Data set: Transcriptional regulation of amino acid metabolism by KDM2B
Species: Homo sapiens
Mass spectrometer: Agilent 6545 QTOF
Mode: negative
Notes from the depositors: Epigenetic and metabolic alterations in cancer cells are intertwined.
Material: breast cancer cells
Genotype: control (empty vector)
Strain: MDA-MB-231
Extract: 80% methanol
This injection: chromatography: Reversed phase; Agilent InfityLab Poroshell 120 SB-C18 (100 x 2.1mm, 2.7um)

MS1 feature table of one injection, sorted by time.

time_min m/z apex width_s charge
1.95 467.0546 4.4e4 7 -
1.95 457.1008 4.0e4 6 -
1.95 224.0170 3.8e4 6 -
1.95 206.0469 3.8e4 3 -
1.96 292.8711 2.4e5 8 -
1.96 595.0951 1.0e5 6 -
1.96 600.0312 4.5e4 9 -
1.96 209.0033 4.0e4 9 -
1.96 126.9347 3.9e4 3 -
1.96 558.8999 3.6e4 7 -
1.97 111.0074 1.5e5 3 -
1.97 85.0279 1.2e5 4 -
1.97 264.0102 1.1e5 9 -
1.97 207.0503 9.9e4 6 -
1.97 542.0470 8.3e4 9 -
1.97 273.9653 5.9e4 7 -
1.97 845.1824 4.9e4 9 -
1.97 268.0495 4.8e4 5 -
1.97 286.8814 4.6e4 8 -
1.97 568.9172 3.7e4 9 -
1.98 520.0657 8.7e4 8 -
1.98 311.0859 8.0e4 3 -
1.98 253.9807 5.2e4 2 -
1.98 929.0830 3.7e4 7 -
1.99 543.9662 7.7e4 16 -
1.99 490.4940 5.4e4 9 2
1.99 243.9518 5.1e4 3 -
1.99 207.9306 4.2e4 2 -
1.99 244.0629 3.7e4 2 -
2.00 295.0929 1.5e5 3 -
2.00 321.0761 9.5e4 7 -
2.00 275.0885 9.1e4 6 -
2.00 294.1587 7.6e4 3 -
2.01 485.1016 3.7e5 5 1
2.01 258.1823 3.5e5 3 1
2.01 92.9264 2.4e5 4 -
2.01 400.0789 1.8e5 3 -
2.01 94.9235 1.7e5 3 -
2.01 164.9560 1.3e5 3 -
2.01 157.0105 1.3e5 5 -
2.01 410.0870 5.0e4 11 -
2.01 315.0958 4.9e4 3 -
2.01 180.9721 4.6e4 5 -
2.03 285.1065 1.1e5 3 -
2.03 253.0961 6.0e4 3 -
2.04 655.1092 2.1e5 6 1
2.04 148.0424 6.8e4 5 -
2.04 569.5581 6.1e4 6 -
2.04 244.0458 4.4e4 3 -
2.04 150.9472 4.4e4 3 -
2.05 649.0998 1.1e5 6 1
2.05 585.0220 1.1e5 6 2
2.05 354.0616 8.3e4 5 -
2.05 864.6433 8.2e4 4 2
2.05 304.0610 7.5e4 5 -
2.05 731.1036 6.9e4 6 -
2.05 267.9965 5.5e4 6 -
2.05 789.0897 4.4e4 4 -
2.05 428.1654 4.1e4 4 -
2.05 600.1714 4.1e4 7 -
2.05 558.5662 4.0e4 6 -
2.05 664.0582 3.6e4 4 -
2.06 338.0658 3.5e5 5 -
2.06 210.0375 3.1e5 6 1
2.06 709.1211 3.0e5 5 1
2.06 917.2196 2.3e5 4 2
2.06 248.0117 1.9e5 3 -
2.06 322.0716 1.8e5 4 -
2.06 308.0721 8.3e4 9 -
2.06 272.0175 8.0e4 6 -
2.06 822.1906 7.7e4 3 -
2.06 287.9813 7.6e4 5 -
2.06 928.2108 6.1e4 4 2
2.06 365.9996 4.9e4 6 -
2.06 627.1408 4.6e4 6 -
2.06 628.1467 4.2e4 4 -
2.06 251.0518 3.8e4 5 -
2.07 286.0335 2.7e5 6 -
2.07 102.0545 2.4e5 5 -
2.07 133.0129 1.1e5 12 -
2.07 100.0753 1.1e5 4 -
2.07 278.0256 9.6e4 4 -
2.07 326.0485 8.9e4 3 -
2.07 224.0323 7.3e4 6 -
2.07 291.0518 6.7e4 4 -
2.07 844.1722 5.0e4 4 -
2.07 203.1028 4.6e4 3 -
2.07 126.0545 4.5e4 6 -
2.07 273.0341 3.8e4 3 -
2.08 292.0482 1.8e5 6 -
2.08 397.0919 1.6e5 4 -
2.08 182.9904 1.2e5 6 -
2.08 421.0844 1.0e5 5 -
2.08 308.0156 9.8e4 6 -
2.08 665.0624 6.7e4 6 -
2.08 214.0522 6.5e4 6 -
2.08 231.0142 4.6e4 6 -
2.10 277.0861 5.8e4 5 -
2.10 340.0585 5.4e4 4 -
2.10 338.9884 5.2e4 24 -
2.10 363.1062 5.1e4 3 -
2.11 391.1129 2.0e5 3 1
2.11 359.0730 9.4e4 4 -
2.11 94.9935 7.0e4 6 -
2.11 413.0942 5.4e4 3 -
2.11 333.0934 4.5e4 4 -
2.12 226.0716 3.6e5 4 -
2.12 216.0424 3.6e5 4 -
2.12 299.0373 2.2e5 4 -
2.12 262.0570 1.9e5 4 1
2.12 111.0185 1.8e5 7 -
2.12 212.0557 1.5e5 5 -
2.12 150.0549 1.2e5 4 -
2.12 205.0346 1.2e5 4 -
2.12 278.0434 1.1e5 3 -
2.12 357.0549 9.1e4 4 -
2.12 228.0873 9.0e4 4 -
2.12 341.0386 8.8e4 4 -
2.12 131.0336 7.4e4 20 -
2.12 531.1085 7.0e4 4 -
2.12 230.0663 6.9e4 4 -
2.12 296.0773 5.7e4 4 -
2.12 88.0025 5.6e4 34 -
2.12 441.0808 5.0e4 3 -
2.12 461.0657 4.7e4 4 -
2.12 84.9496 4.5e4 16 -
2.12 310.0243 4.2e4 4 -
2.12 372.1053 4.2e4 3 -
2.12 586.1777 3.9e4 3 -
2.13 572.1174 1.1e5 4 1
2.13 300.0255 9.2e4 5 -
2.13 325.9971 7.3e4 4 -
2.13 264.0276 6.7e4 6 -
2.13 739.9749 6.5e4 5 1
2.13 316.0416 5.8e4 7 -
2.13 253.9990 5.0e4 4 -
2.13 265.0498 4.9e4 4 -
2.13 327.0238 3.8e4 4 -
2.14 110.0234 2.3e5 5 -
2.14 346.0583 1.4e5 6 -
2.14 358.0184 1.2e5 6 -
2.14 404.0649 1.0e5 4 -
2.14 523.1174 9.6e4 4 -
2.14 545.0991 8.5e4 4 1
2.14 410.0315 8.2e4 6 -
2.14 284.0415 6.5e4 4 -
2.14 328.0472 5.2e4 4 -
2.14 685.0967 4.6e4 4 -
2.14 554.0470 4.1e4 4 -
2.14 345.0627 3.7e4 4 -
2.16 160.0605 3.3e5 5 -
2.16 418.0410 2.5e5 5 -
2.16 663.1140 2.5e5 4 1
2.16 584.1402 1.6e5 10 -
2.16 440.0226 9.7e4 6 -
2.16 498.0061 7.6e4 6 -
2.16 533.1731 4.8e4 5 -
2.16 581.0934 3.8e4 4 -
2.17 99.0073 2.9e5 5 -
2.17 400.0031 7.0e4 5 -
2.17 187.1080 6.4e4 4 -
2.17 163.0048 5.6e4 7 -
2.17 214.9956 4.6e4 4 -
2.18 185.0058 2.3e5 5 -
2.18 294.0584 1.3e5 4 1
2.18 257.0273 6.8e4 3 -
2.18 235.0751 4.9e4 3 -
2.18 418.9799 3.8e4 3 -
2.18 216.9434 3.6e4 3 -
2.20 259.0050 9.6e4 4 -
2.20 277.8607 8.5e4 4 -
2.20 279.8580 6.8e4 4 -
2.22 246.0167 3.4e5 5 1
2.22 245.1141 2.2e5 4 1
2.22 261.0278 1.4e5 6 -
2.22 485.1014 1.1e5 5 1
2.22 272.8725 4.7e4 5 -
2.23 285.0725 2.4e5 5 1
2.23 308.8492 5.5e4 4 -
2.23 310.8461 4.5e4 4 -
2.23 585.1427 3.6e4 9 1
2.24 147.0285 3.7e5 8 -
2.24 325.0651 3.0e5 5 1
2.24 144.0289 1.2e5 3 -
2.24 403.1286 5.8e4 5 -
2.24 361.0418 4.2e4 4 -
2.25 102.9553 3.3e5 24 -
2.25 92.9265 2.4e5 32 -
2.25 94.9235 1.8e5 33 -
2.25 235.9259 1.6e5 10 -
2.25 164.9560 1.3e5 23 -
2.25 157.0105 1.0e5 28 -
2.25 154.9270 1.0e5 33 -
2.25 118.0495 1.0e5 51 -
2.25 132.9450 9.1e4 31 -
2.25 193.8146 6.7e4 6 -
2.25 206.0475 5.5e4 25 -
2.25 215.8858 4.9e4 5 -
2.25 678.0973 4.2e4 6 1
2.26 201.8015 1.4e5 6 -
2.26 178.0167 1.3e5 5 -
2.26 205.8391 9.3e4 5 -
2.26 453.0671 6.1e4 6 1
2.26 231.1348 5.6e4 4 -
2.26 225.8970 4.9e4 9 -
2.27 190.9277 2.4e5 6 -
2.27 207.9306 8.7e4 8 -
2.27 213.8885 7.0e4 5 -
2.28 189.0205 1.7e5 65 -
2.28 180.8987 7.4e4 8 -
2.28 139.0059 3.7e4 6 -
2.29 198.9355 7.5e4 10 -
2.30 641.1921 5.9e4 4 -
2.30 435.1186 5.2e4 6 -
2.31 418.0712 7.8e4 4 1
2.31 364.1191 6.2e4 4 -
2.32 217.1187 7.3e4 4 -
2.32 336.0874 6.4e4 6 1
2.32 795.1800 5.8e4 5 1
2.32 410.0609 4.3e4 4 -
2.33 386.0957 1.9e5 4 2
2.33 229.0823 9.2e4 4 1
2.33 98.9476 7.2e4 4 -
2.34 257.0781 3.6e5 4 -
2.34 161.0252 1.7e5 15 -
2.34 220.0645 1.1e5 4 -
2.34 203.0338 6.9e4 5 -
2.34 123.0089 5.7e4 6 -
2.34 120.0143 5.4e4 7 -
2.34 283.1641 3.6e4 4 -
2.35 190.9973 2.2e5 5 -
2.35 276.0172 2.1e5 7 1
2.35 198.0737 2.0e5 6 1
2.35 258.1459 1.5e5 3 1
2.35 166.0267 8.7e4 4 -
2.35 513.0974 8.1e4 5 1
2.35 689.9967 7.7e4 6 1
2.35 406.1045 7.6e4 5 1
2.35 361.1066 7.5e4 5 1
2.35 173.0446 7.4e4 2 -
2.35 260.0449 5.6e4 6 -
2.35 218.0303 5.4e4 4 -
2.35 202.0376 5.3e4 5 -
2.35 160.0970 5.2e4 2 -
2.35 356.0682 5.2e4 6 -
2.35 234.0784 5.2e4 3 -
2.35 127.0388 4.4e4 6 -
2.35 626.1453 4.3e4 8 1
2.35 491.1933 4.1e4 3 1
2.35 170.8321 3.6e4 6 -
2.36 290.9293 6.3e4 7 1
2.36 112.0390 5.5e4 21 -
2.36 284.0252 4.5e4 7 -
2.36 219.0268 4.2e4 3 -
2.36 196.0735 3.7e4 3 -
2.37 245.1142 3.4e5 5 1
2.37 231.0983 9.2e4 4 -
2.37 265.9887 8.1e4 7 -
2.37 180.9721 4.6e4 6 -
2.37 275.0099 4.3e4 8 -
2.39 190.0171 2.5e5 5 -
2.39 580.0310 4.2e4 60 -
2.40 309.1094 2.1e5 5 1
2.40 235.0715 4.4e4 4 -
2.42 451.1024 2.1e5 4 1
2.42 441.0730 1.2e5 5 -
2.42 481.0920 8.7e4 4 1
2.42 443.0700 4.4e4 4 1
2.42 767.2368 4.2e4 3 1
2.43 579.0284 2.2e5 81 -
2.43 198.9354 9.2e4 6 -
2.43 207.9306 8.7e4 7 -
2.43 604.9053 7.3e4 6 -
2.43 246.0615 6.0e4 4 -
2.43 348.0876 5.9e4 5 1
2.43 678.0976 3.8e4 8 1
2.44 190.9278 2.1e5 4 -
2.44 205.8391 7.4e4 3 -
2.44 225.8969 3.8e4 6 -
2.45 235.9257 1.4e5 7 -
2.45 201.8014 1.0e5 4 -
2.45 180.8988 5.7e4 3 -
2.45 131.0336 5.0e4 3 -
2.45 213.8885 4.7e4 2 -
2.45 193.8147 4.6e4 4 -
2.46 506.1554 5.0e4 6 -
2.46 219.0311 3.8e4 2 -
2.46 160.0605 1.2e5 4 -
2.47 252.0873 1.2e5 5 1
2.48 359.0925 7.6e4 5 -
2.49 292.0433 7.5e4 6 -
2.49 180.9721 5.8e4 4 -
2.50 198.0737 2.3e5 6 -
2.50 190.0008 1.9e5 5 -
2.50 161.0252 1.8e5 5 -
2.50 207.0310 1.2e5 89 -
2.50 146.0255 1.2e5 12 -
2.50 192.0328 1.0e5 4 -
2.50 406.1045 1.0e5 5 1
2.50 174.0445 9.4e4 20 -
2.50 265.9887 9.1e4 7 -
2.50 205.0516 8.3e4 42 -
2.50 689.9964 8.3e4 6 1
2.50 361.1067 7.8e4 5 1
2.50 284.0252 6.0e4 7 -
2.50 202.0376 5.7e4 4 -
2.50 290.9294 5.0e4 7 -
2.50 283.1639 4.2e4 4 1
2.51 231.1346 3.5e5 4 1
2.51 190.9972 2.4e5 5 -
2.51 162.0760 1.6e5 3 -
2.51 172.0607 1.5e5 4 -
2.51 147.0096 1.4e5 10 -
2.51 144.0338 1.1e5 36 -
2.51 162.9852 8.4e4 20 -
2.51 203.0337 7.6e4 4 -
2.51 173.0445 7.1e4 7 -
2.51 260.0453 6.1e4 6 -
2.51 217.0344 5.3e4 4 -
2.51 234.0784 4.8e4 3 -
2.51 435.1186 4.7e4 5 1
2.51 491.1933 4.5e4 3 1
2.51 292.9258 4.2e4 8 -
2.51 295.0423 4.2e4 3 -
2.51 226.0525 4.0e4 3 -
2.52 276.0173 2.4e5 6 1
2.52 433.1945 6.7e4 5 -
2.52 286.0540 4.3e4 5 -
2.52 237.0034 4.1e4 3 -
2.53 199.0717 9.1e4 4 -
2.53 156.0654 4.8e4 3 -
2.54 251.1038 5.3e4 4 -
2.55 263.0709 4.6e4 4 -
2.55 275.0100 4.6e4 8 -
2.55 249.0912 4.2e4 4 -
2.56 196.0720 2.2e5 4 -
2.56 174.0223 8.6e4 2 -
2.56 453.0765 8.0e4 5 1
2.56 106.0212 5.8e4 71 -
2.56 321.0149 4.7e4 4 -
2.57 146.0447 1.1e5 4 -
2.58 485.1016 1.2e5 5 1
2.59 290.0886 4.4e4 5 -
2.61 305.0454 1.8e5 7 -
2.61 207.9306 9.4e4 5 -
2.61 188.0241 4.3e4 30 -
2.62 173.0058 6.4e4 15 -
2.62 237.0878 4.1e4 3 -
2.64 193.8147 7.6e4 10 -
2.64 506.1552 6.2e4 5 1
2.65 133.0494 2.7e5 4 -
2.65 359.0923 5.1e4 4 -
2.65 207.8361 1.2e5 4 -
2.65 213.8886 6.5e4 9 -
2.66 164.9264 7.8e4 9 -
2.67 158.0132 1.3e5 63 -
2.67 221.8510 6.6e4 5 1
2.67 198.8076 4.1e4 9 -
2.68 98.0233 2.8e5 7 -
2.68 277.0859 2.1e5 4 1
2.68 201.8014 1.5e5 10 -
2.68 202.1078 1.4e5 7 -
2.68 178.9996 1.3e5 99 -
2.68 160.0241 1.2e5 5 -
2.69 364.1192 1.0e5 4 1
2.69 215.8678 4.5e4 14 -
2.69 219.0311 3.6e4 13 -
2.69 273.0726 6.8e4 4 1
2.69 568.1396 4.9e4 5 1
2.71 207.9306 1.0e5 7 -
2.72 337.0442 1.5e5 5 1
2.73 317.0987 2.8e5 4 1
2.73 286.0507 1.2e5 4 1
2.74 129.0544 1.3e5 35 -
2.74 683.1676 8.1e4 5 1
2.75 757.2022 2.2e5 3 1
2.75 476.0759 1.1e5 5 -
2.75 414.0743 1.1e5 5 1
2.75 436.0564 8.9e4 5 1
2.75 779.1865 4.6e4 3 1
2.75 394.0920 4.3e4 4 -
2.75 212.0557 4.1e4 4 -
2.75 477.0150 3.8e4 5 1
2.76 259.1296 3.1e5 4 1
2.76 482.1455 6.9e4 6 -
2.76 163.0046 5.2e4 25 -
2.77 190.0008 1.1e5 60 -
2.77 479.0904 7.4e4 5 1
2.78 203.9358 3.9e4 43 -
2.79 184.0604 9.3e4 5 -
2.79 88.0025 5.2e4 123 -
2.81 235.0717 4.5e4 4 -
2.82 259.8935 3.6e4 6 -
2.82 176.0362 2.7e5 106 -
2.82 102.0182 1.2e5 6 -
2.82 498.0429 5.5e4 6 -
2.83 174.0445 8.2e4 22 -
2.83 281.9503 6.6e4 6 -
2.83 261.8911 3.9e4 6 -
2.86 201.1235 1.7e5 4 -
